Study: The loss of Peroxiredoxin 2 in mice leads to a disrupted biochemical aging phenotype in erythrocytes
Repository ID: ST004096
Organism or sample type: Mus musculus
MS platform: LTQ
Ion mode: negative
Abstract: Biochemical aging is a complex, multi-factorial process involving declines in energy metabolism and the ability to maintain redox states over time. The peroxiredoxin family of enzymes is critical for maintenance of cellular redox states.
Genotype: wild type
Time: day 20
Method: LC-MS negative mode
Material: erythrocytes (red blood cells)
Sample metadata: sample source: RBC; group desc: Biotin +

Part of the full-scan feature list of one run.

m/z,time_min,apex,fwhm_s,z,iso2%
433.9,3.72,1.7e3,6,-,-
428.8,3.72,1.4e3,10,-,-
344.4,3.72,1.4e3,5,-,-
443.6,3.72,1.4e3,8,-,-
250.2,3.73,2.2e3,6,-,-
194.0,3.73,1.8e3,5,-,-
373.6,3.73,1.7e3,4,-,-
394.9,3.73,1.5e3,5,-,-
477.6,3.73,1.3e3,4,-,-
293.0,3.73,1.3e3,4,-,-
309.4,3.73,1.9e3,8,-,-
345.3,3.73,1.5e3,6,-,-
364.3,3.74,3.9e3,50,-,-
446.8,3.74,2.1e3,3,-,-
455.6,3.74,1.7e3,9,-,-
446.4,3.75,2.6e3,3,-,-
259.0,3.75,1.8e3,9,-,-
462.0,3.75,1.8e3,5,-,-
524.3,3.75,1.4e3,5,-,-
490.7,3.75,1.4e3,3,-,-
658.4,3.75,1.4e3,4,-,-
448.7,3.75,1.4e3,11,-,-
226.3,3.76,2.8e3,2,-,-
399.5,3.76,2.0e3,2,-,-
370.8,3.76,1.6e3,8,-,-
491.9,3.76,1.5e3,5,-,-
316.5,3.77,3.0e3,6,-,-
432.7,3.77,1.6e3,3,-,-
144.3,3.77,6.6e3,6,-,-
440.8,3.77,1.8e3,3,-,-
331.5,3.77,1.6e3,3,-,-
400.9,3.78,3.5e3,4,1,27
356.8,3.78,3.4e3,6,-,-
324.9,3.78,1.9e3,1,-,-
397.3,3.78,1.6e3,4,-,-
513.0,3.78,1.6e3,2,-,-
544.8,3.78,1.5e3,3,-,-
508.7,3.78,1.4e3,4,-,-
301.1,3.79,6.2e3,3,1,-
500.3,3.79,3.2e3,6,1,-
286.8,3.79,2.2e3,10,-,-
327.5,3.79,1.8e3,5,-,-
220.5,3.79,1.7e3,5,-,-
397.6,3.79,1.6e3,4,-,-
411.6,3.79,1.4e3,2,-,-
395.1,3.79,1.4e3,2,-,-
238.2,3.79,1.3e3,12,-,-
362.6,3.80,2.3e3,5,-,-
328.2,3.80,1.5e3,5,-,-
520.5,3.80,1.4e3,5,-,-
482.3,3.80,1.4e3,4,-,-
460.2,3.80,1.4e3,5,-,-
473.6,3.80,1.4e3,3,-,-
304.3,3.80,1.3e3,5,-,-
522.3,3.80,1.3e3,3,-,-
204.2,3.80,3.6e3,3,-,-
300.4,3.80,2.5e3,8,-,-
454.2,3.80,1.6e3,9,-,-
503.6,3.80,1.5e3,1,-,-
504.5,3.80,1.4e3,5,-,-
462.9,3.80,1.3e3,5,-,-
343.9,3.81,2.1e3,2,-,-
602.1,3.81,1.8e3,3,-,-
194.3,3.82,4.1e3,12,-,-
293.2,3.82,1.7e3,15,-,-
316.6,3.83,4.5e3,7,-,-
403.3,3.83,1.6e3,5,-,-
389.0,3.83,1.5e3,7,-,-
324.7,3.83,2.8e3,2,-,-
372.2,3.83,2.8e3,2,-,-
472.5,3.83,2.3e3,3,-,-
412.7,3.83,1.6e3,6,-,-
328.6,3.84,3.3e3,10,-,-
644.1,3.84,2.0e3,4,-,-
490.4,3.84,1.9e3,3,1,-
310.6,3.84,1.6e3,5,-,-
348.6,3.84,1.4e3,11,-,-
566.7,3.84,1.3e3,5,-,-
443.5,3.84,1.3e3,3,-,-
538.1,3.85,1.7e3,5,-,-
122.4,3.86,1.1e4,4,-,-
249.1,3.86,1.9e3,6,-,-
314.2,3.86,1.9e3,3,-,-
280.5,3.86,1.8e3,4,-,-
216.2,3.86,1.5e3,13,-,-
439.6,3.86,1.4e3,3,-,-
442.5,3.86,1.8e3,10,-,-
384.3,3.86,1.8e3,5,-,-
234.2,3.86,1.8e3,6,-,-
335.5,3.86,1.6e3,4,-,-
476.6,3.86,1.5e3,9,-,-
475.6,3.86,1.5e3,5,-,-
460.9,3.86,1.4e3,10,-,-
608.7,3.86,1.4e3,3,-,-
432.6,3.86,1.3e3,4,-,-
585.7,3.86,1.3e3,6,-,-
328.8,3.87,3.0e3,3,-,-
286.6,3.87,2.3e3,4,-,-
322.7,3.87,1.5e3,3,-,-
479.6,3.87,1.5e3,4,-,-
232.1,3.88,3.3e3,11,-,-
481.8,3.88,1.6e3,3,-,-
258.7,3.88,1.5e3,4,-,-
484.6,3.88,1.4e3,4,-,-
268.0,3.88,1.4e3,4,-,-
624.3,3.88,1.4e3,7,-,-
628.8,3.88,1.3e3,3,-,-
371.0,3.89,1.8e3,4,-,-
468.6,3.89,1.7e3,5,-,-
274.2,3.89,1.6e3,16,-,-
451.7,3.89,1.4e3,4,-,-
506.4,3.89,1.3e3,8,-,-
444.1,3.89,1.6e3,4,-,-
436.5,3.89,1.6e3,3,-,-
263.1,3.89,1.4e3,6,-,-
287.0,3.90,2.3e3,2,-,-
428.3,3.90,1.8e3,5,-,-
359.1,3.90,1.6e3,2,-,-
493.5,3.90,1.4e3,4,-,-
539.0,3.90,1.4e3,4,-,-
516.4,3.90,1.3e3,8,-,-
272.5,3.91,2.5e3,2,-,-
500.5,3.91,1.7e3,8,-,-
496.9,3.91,1.5e3,7,-,-
434.6,3.91,1.4e3,4,-,-
441.7,3.91,1.4e3,10,-,-
370.5,3.92,2.0e3,5,-,-
378.9,3.92,1.8e3,4,-,-
452.5,3.92,1.7e3,3,-,-
332.7,3.92,1.6e3,10,-,-
373.8,3.92,1.6e3,7,-,-
602.0,3.92,1.4e3,4,-,-
494.7,3.92,1.3e3,7,-,-
315.2,3.92,1.3e3,14,-,-
327.0,3.92,2.6e3,3,-,-
524.5,3.92,2.3e3,4,-,-
236.4,3.92,1.9e3,3,-,-
385.1,3.92,1.8e3,1,-,-
522.5,3.92,1.4e3,3,-,-
267.1,3.93,3.1e3,15,-,-
329.4,3.93,2.5e3,9,-,-
530.0,3.93,2.3e3,3,1,-
260.1,3.93,1.7e3,3,-,-
539.7,3.93,1.6e3,5,-,-
502.6,3.93,1.4e3,7,-,-
561.7,3.93,1.4e3,5,-,-
418.4,3.94,3.5e3,15,1,-
409.3,3.94,1.8e3,2,-,-
402.7,3.94,1.5e3,4,-,-
463.7,3.94,1.5e3,2,-,-
479.4,3.94,1.5e3,8,-,-
443.6,3.94,1.4e3,4,-,-
310.2,3.94,1.4e3,6,-,-
405.9,3.94,1.3e3,5,-,-
122.4,3.95,1.4e4,2,-,-
202.3,3.95,5.6e3,3,-,-
344.9,3.95,4.3e3,2,1,25
296.5,3.95,1.8e3,5,-,-
737.9,3.95,1.5e3,2,1,-
534.3,3.95,1.5e3,2,-,-
521.3,3.95,1.4e3,3,-,-
622.2,3.95,1.4e3,3,-,-
308.2,3.95,1.4e3,8,-,-
485.6,3.95,1.3e3,2,-,-
345.2,3.95,3.6e3,5,1,30
264.4,3.95,2.8e3,3,-,-
314.8,3.95,2.3e3,3,-,-
484.5,3.95,2.0e3,4,-,-
478.1,3.95,1.7e3,8,-,-
427.8,3.95,1.4e3,7,-,-
411.9,3.95,1.4e3,7,-,-
429.8,3.95,1.3e3,4,-,-
298.2,3.96,6.2e3,2,-,-
222.2,3.96,2.0e3,12,-,-
477.8,3.96,1.9e3,5,-,-
456.7,3.96,1.6e3,7,-,-
585.2,3.96,1.5e3,5,-,-
299.3,3.97,3.3e3,8,-,-
371.4,3.97,2.4e3,2,-,-
417.8,3.97,2.3e3,7,-,-
366.5,3.97,2.2e3,7,-,-
235.1,3.97,1.8e3,4,-,-
495.7,3.97,1.6e3,5,-,-
341.2,3.98,3.1e3,2,-,-
303.2,3.98,2.7e3,6,-,-
434.2,3.98,1.9e3,5,-,-
342.2,3.98,1.8e3,7,-,-
325.1,3.98,1.8e3,10,-,-
450.9,3.98,1.6e3,7,-,-
369.3,3.98,1.4e3,3,-,-
425.9,3.98,1.3e3,2,-,-
541.1,3.98,1.6e3,3,-,-
501.3,3.98,1.6e3,3,-,-
453.1,3.98,1.4e3,3,-,-
480.3,3.98,1.3e3,9,-,-
417.1,3.99,3.3e3,6,-,-
257.2,3.99,3.2e3,7,-,-
462.0,3.99,1.5e3,4,-,-
386.8,3.99,1.5e3,6,-,-
378.2,3.99,1.5e3,5,-,-
388.5,3.99,1.4e3,8,-,-
419.6,3.99,1.3e3,2,-,-
259.1,4.00,4.5e3,5,-,-
365.3,4.00,2.3e3,9,-,-
413.0,4.00,1.8e3,3,-,-
619.0,4.00,1.7e3,2,-,-
240.2,4.00,1.5e3,2,-,-
593.7,4.00,1.5e3,3,-,-
462.6,4.00,1.4e3,4,-,-
487.9,4.00,1.3e3,4,-,-
390.7,4.01,1.9e3,2,-,-
353.4,4.01,1.5e3,13,-,-
444.3,4.01,1.5e3,3,-,-
357.1,4.01,4.2e3,3,-,-
272.9,4.01,2.9e3,15,-,-
614.5,4.01,1.6e3,2,-,-
482.5,4.01,1.6e3,3,-,-
518.5,4.01,1.5e3,6,-,-
470.5,4.01,1.3e3,2,-,-
313.1,4.02,1.1e4,2,-,-
356.6,4.02,5.5e3,3,-,-
286.7,4.02,3.8e3,7,-,-
492.3,4.02,2.6e3,4,-,-
382.7,4.02,1.9e3,3,-,-
506.9,4.02,1.6e3,3,-,-
575.6,4.02,1.6e3,2,-,-
404.8,4.02,1.4e3,4,-,-
352.4,4.02,1.4e3,3,-,-
215.1,4.03,7.3e3,2,-,-
258.3,4.03,2.5e3,6,-,-
216.1,4.03,2.2e3,3,-,-
372.0,4.03,2.1e3,5,-,-
479.9,4.03,2.0e3,4,-,-
329.9,4.03,1.9e3,2,-,-
307.1,4.03,1.8e3,5,-,-
672.7,4.03,1.7e3,4,-,-
355.7,4.03,1.7e3,3,-,-
344.9,4.03,1.7e3,3,-,-
597.1,4.03,1.5e3,2,-,-
703.4,4.03,1.4e3,6,-,-
586.4,4.03,1.3e3,12,-,-
219.2,4.04,1.4e4,3,-,-
588.9,4.04,9.3e3,2,1,-
587.8,4.04,9.3e3,2,-,-
178.2,4.04,5.1e3,5,-,-
221.0,4.04,4.3e3,2,-,-
266.8,4.04,3.8e3,5,-,-
250.2,4.04,3.6e3,3,-,-
358.0,4.04,3.4e3,2,-,-
439.8,4.04,3.2e3,2,-,-
217.1,4.04,2.8e3,3,-,-
715.5,4.04,2.4e3,2,1,-
463.1,4.04,2.4e3,3,-,-
265.2,4.04,2.3e3,6,-,-
428.6,4.04,2.1e3,3,-,-
384.8,4.04,2.0e3,6,-,-
609.9,4.04,1.9e3,3,-,-
367.4,4.04,1.8e3,6,-,-
471.7,4.04,1.8e3,3,-,-
841.9,4.04,1.7e3,3,-,-
375.0,4.04,1.5e3,5,-,-
532.6,4.04,1.4e3,4,-,-
236.5,4.04,1.4e3,3,-,-
491.1,4.04,1.4e3,3,-,-
253.1,4.04,1.3e4,2,-,-
219.9,4.04,1.3e4,2,-,-
203.2,4.04,1.0e4,3,-,-
218.2,4.04,7.0e3,2,-,-
640.3,4.04,3.5e3,3,-,-
233.1,4.04,3.2e3,2,-,-
632.1,4.04,2.8e3,3,1,-
546.7,4.04,2.7e3,3,-,-
416.7,4.04,2.5e3,4,-,-
460.9,4.04,2.3e3,6,-,-
562.9,4.04,2.3e3,3,-,-
409.6,4.04,2.3e3,4,-,-
574.9,4.04,2.3e3,2,-,-
418.9,4.04,1.8e3,4,-,-
477.1,4.04,1.8e3,3,-,-
321.4,4.04,1.6e3,6,-,-
304.4,4.04,1.6e3,6,-,-
727.6,4.04,1.5e3,5,-,-
630.5,4.04,1.4e3,2,-,-
337.3,4.04,1.4e3,5,-,-
364.3,4.05,4.6e3,4,-,-
540.8,4.05,3.2e3,3,-,-
542.0,4.05,2.4e3,2,-,-
234.2,4.05,2.3e3,6,-,-
423.4,4.05,2.3e3,3,-,-
324.4,4.05,2.1e3,7,-,-
502.5,4.05,2.0e3,4,-,-
528.8,4.05,1.9e3,1,-,-
523.5,4.05,1.7e3,6,-,-
384.3,4.05,1.7e3,2,-,-
729.2,4.05,1.6e3,3,-,-
274.1,4.05,1.6e3,6,-,-
674.5,4.05,1.6e3,3,-,-
360.2,4.05,1.3e3,2,-,-
711.5,4.06,2.2e3,4,-,-
327.3,4.06,2.0e3,20,-,-
612.5,4.06,2.0e3,3,-,-
564.4,4.06,1.5e3,5,1,-
504.1,4.06,1.4e3,3,-,-
483.0,4.06,1.4e3,3,-,-
459.8,4.06,1.3e3,3,-,-
328.9,4.06,3.5e3,6,-,-
524.6,4.06,2.6e3,2,-,-
252.1,4.06,2.6e3,9,-,-
328.2,4.06,2.4e3,2,-,-
454.7,4.06,2.3e3,2,-,-
397.1,4.06,2.0e3,3,-,-
309.1,4.06,1.8e3,3,-,-
556.2,4.06,1.7e3,4,-,-
442.1,4.06,1.7e3,3,-,-
474.2,4.06,1.6e3,2,-,-
550.2,4.06,1.3e3,3,-,-
370.7,4.07,3.2e3,3,-,-
396.3,4.07,2.3e3,6,-,-
394.6,4.07,2.3e3,3,-,-
439.2,4.07,1.9e3,3,-,-
302.1,4.07,1.8e3,9,-,-
634.5,4.07,1.5e3,3,-,-
268.3,4.08,3.2e3,5,-,-
604.2,4.08,2.7e3,4,1,-
340.7,4.08,1.8e3,5,-,-
359.2,4.08,1.3e3,2,-,-
587.8,4.08,1.3e4,2,1,-
293.5,4.08,2.9e3,2,-,-
609.4,4.08,2.5e3,1,-,-
664.3,4.08,2.4e3,4,-,-
394.2,4.08,2.4e3,4,-,-
631.7,4.08,2.4e3,3,-,-
458.3,4.08,1.8e3,3,-,-
410.6,4.08,1.6e3,7,-,-
532.9,4.09,3.4e3,2,-,-
326.5,4.09,2.1e3,3,-,-
432.8,4.09,2.0e3,5,-,-
715.2,4.09,1.7e3,3,-,-
472.6,4.09,1.6e3,6,-,-
345.1,4.10,1.7e3,9,-,-
412.3,4.10,1.7e3,10,-,-
367.2,4.10,1.5e3,4,-,-
615.7,4.10,1.4e3,3,-,-
374.1,4.11,2.8e3,3,1,-
381.4,4.11,1.7e3,5,-,-
399.2,4.11,1.4e3,6,-,-
645.1,4.11,1.4e3,3,1,-
396.8,4.11,1.4e3,7,-,-
486.7,4.11,1.4e3,4,-,-
390.9,4.11,1.3e3,6,-,-
508.6,4.11,1.3e3,4,-,-
445.0,4.11,1.8e3,3,-,-
404.4,4.11,1.8e3,5,-,-
484.2,4.11,1.6e3,5,-,-
581.7,4.11,1.5e3,1,-,-
248.1,4.11,1.4e3,2,-,-
740.6,4.11,1.4e3,4,-,-
601.0,4.11,1.3e3,6,-,-
490.4,4.11,1.3e3,5,-,-
286.9,4.12,2.3e3,3,-,-
302.9,4.12,1.7e3,3,-,-
470.6,4.12,1.7e3,4,-,-
353.5,4.12,1.6e3,6,-,-
371.5,4.12,1.5e3,4,-,-
504.7,4.12,1.5e3,3,-,-
346.6,4.12,1.4e3,4,-,-
492.4,4.12,1.3e3,8,-,-
361.2,4.12,1.3e3,1,-,-
326.9,4.13,2.5e3,3,-,-
395.2,4.13,2.2e3,4,-,-
558.5,4.13,1.7e3,4,-,-
626.9,4.13,1.3e3,6,-,-
315.2,4.14,3.2e3,6,-,-
342.5,4.14,2.2e3,8,-,-
378.7,4.14,1.8e3,9,-,-
600.3,4.14,1.8e3,2,-,-
355.9,4.14,1.6e3,4,-,-
671.6,4.14,1.5e3,5,-,-
500.8,4.14,1.4e3,13,-,-
554.2,4.14,1.4e3,5,-,-
578.3,4.14,1.3e3,2,-,-
314.8,4.14,4.9e3,4,1,-
524.4,4.14,3.1e3,4,-,-
294.0,4.14,2.6e3,2,-,-
249.2,4.14,2.0e3,4,-,-
338.5,4.14,1.6e3,5,-,-
573.0,4.14,1.4e3,2,-,-
344.1,4.14,1.3e3,7,-,-
451.4,4.14,1.3e3,5,-,-
328.5,4.15,2.8e3,6,-,-
434.4,4.15,1.7e3,8,-,-
388.7,4.15,1.6e3,3,-,-
451.8,4.15,1.6e3,4,-,-
501.7,4.15,1.3e3,5,-,-
313.2,4.16,5.7e3,4,-,-
343.5,4.16,2.1e3,4,-,-
363.1,4.16,1.9e3,5,-,-
162.1,4.17,7.6e3,4,-,-
476.4,4.17,2.5e3,8,1,-
395.9,4.17,1.8e3,4,-,-
